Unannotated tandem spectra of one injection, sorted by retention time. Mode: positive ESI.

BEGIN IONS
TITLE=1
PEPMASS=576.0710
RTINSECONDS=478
184.8884 32
240.9561 23
251.0824 23
253.1587 22
331.0477 39
367.9177 22
457.2879 45
463.1426 23
479.1723 39
481.1821 26
503.1776 34
519.2070 66
520.2134 77
521.2051 79
535.2321 100
536.2479 46
537.2374 57
573.4308 59
END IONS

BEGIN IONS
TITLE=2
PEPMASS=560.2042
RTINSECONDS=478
133.0614 37
161.0992 36
178.8548 42
181.1190 42
190.1291 41
197.0777 90
215.1337 38
216.0978 39
237.1403 38
300.9510 42
446.2487 78
447.2554 37
448.2631 51
449.2551 39
473.3428 37
500.3697 38
501.3745 39
558.3774 100
END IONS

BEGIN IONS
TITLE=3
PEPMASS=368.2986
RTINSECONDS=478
134.1015 75
152.0696 83
202.1977 100
268.9786 86
324.3459 75
329.8171 94
END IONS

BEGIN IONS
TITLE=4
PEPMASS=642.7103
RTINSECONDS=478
130.1598 40
151.1310 41
153.0529 46
177.0600 52
217.1204 42
226.9660 47
235.0516 43
283.2651 49
311.2881 69
391.2017 42
477.3122 100
535.3308 54
580.4285 42
584.3796 65
586.3999 61
598.4272 42
625.6046 55
640.9307 45
END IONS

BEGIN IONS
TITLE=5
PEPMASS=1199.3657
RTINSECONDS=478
118.0659 42
155.0885 28
320.0019 33
329.2451 28
329.2544 37
330.2473 33
396.2068 36
397.7653 33
466.2360 30
537.3922 100
537.5081 32
539.3953 33
540.3681 34
545.1765 38
553.3018 36
602.3970 39
685.4294 64
745.5784 30
END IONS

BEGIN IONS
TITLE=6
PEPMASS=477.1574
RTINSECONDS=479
100.8526 19
116.0529 20
123.0419 21
153.0549 100
154.0569 35
171.0771 24
172.1181 21
172.1741 20
237.0584 21
253.0686 33
262.1781 20
279.0673 18
313.2988 19
326.2208 18
365.1930 93
371.9691 19
409.2364 20
417.2960 30
END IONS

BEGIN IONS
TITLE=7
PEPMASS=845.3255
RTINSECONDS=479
189.0941 60
205.0812 91
233.0767 67
234.0845 44
251.0922 39
261.0749 38
262.0750 45
279.0866 95
280.0923 41
297.0930 42
449.2158 41
561.3292 59
621.3633 83
673.4711 69
674.4831 38
733.4842 100
734.4792 53
785.5928 55
END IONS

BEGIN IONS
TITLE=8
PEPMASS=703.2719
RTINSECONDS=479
226.9497 44
261.2283 25
311.2975 24
329.2502 24
330.2412 41
477.3302 27
479.2279 26
479.2712 52
533.3191 24
536.3246 26
566.3525 27
591.3857 100
592.3884 56
594.3756 27
616.6238 24
617.3752 24
633.4317 30
699.4670 25
END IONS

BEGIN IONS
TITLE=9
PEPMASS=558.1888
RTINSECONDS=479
106.0673 38
129.9945 44
147.0393 42
178.1294 36
184.8907 46
193.1356 36
207.0697 38
208.1328 67
236.1310 57
273.1279 36
373.1792 37
386.2390 43
414.3293 37
448.2543 64
449.2732 48
498.3545 45
500.3667 100
555.8768 38
END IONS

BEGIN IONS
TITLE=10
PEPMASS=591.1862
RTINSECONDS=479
128.9528 57
171.0660 52
184.8917 73
223.0975 68
281.2927 55
329.2451 59
367.2397 56
371.2516 60
443.0768 79
462.2666 56
479.2647 100
509.2639 52
554.2451 57
556.2523 53
558.3055 53
559.3077 53
588.4025 59
589.4163 71
END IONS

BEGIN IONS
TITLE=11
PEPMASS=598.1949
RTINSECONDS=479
123.0397 45
133.0806 46
144.0882 53
161.0568 46
163.1143 53
167.0884 52
173.0815 48
183.0560 54
188.1071 53
223.1837 55
225.1086 81
298.0518 47
311.2940 100
329.2411 93
333.1956 58
365.2267 46
468.9834 48
474.3259 49
END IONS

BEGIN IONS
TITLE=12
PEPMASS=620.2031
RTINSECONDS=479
135.0070 35
160.0556 44
186.9433 36
232.1838 37
242.9549 55
244.1370 36
280.1523 35
543.6273 39
576.3906 36
577.3231 100
588.3547 38
600.4564 38
617.3342 45
617.4477 35
617.4862 42
618.4036 48
618.4206 42
618.4396 35
END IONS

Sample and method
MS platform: maXis
Sample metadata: run type: standard; material: natural product library compound MLS001075745; method: Bruker maXis qTOF, positive ESI, C18 reversed phase LC-MS/MS
Study: NIH Natural Products Library
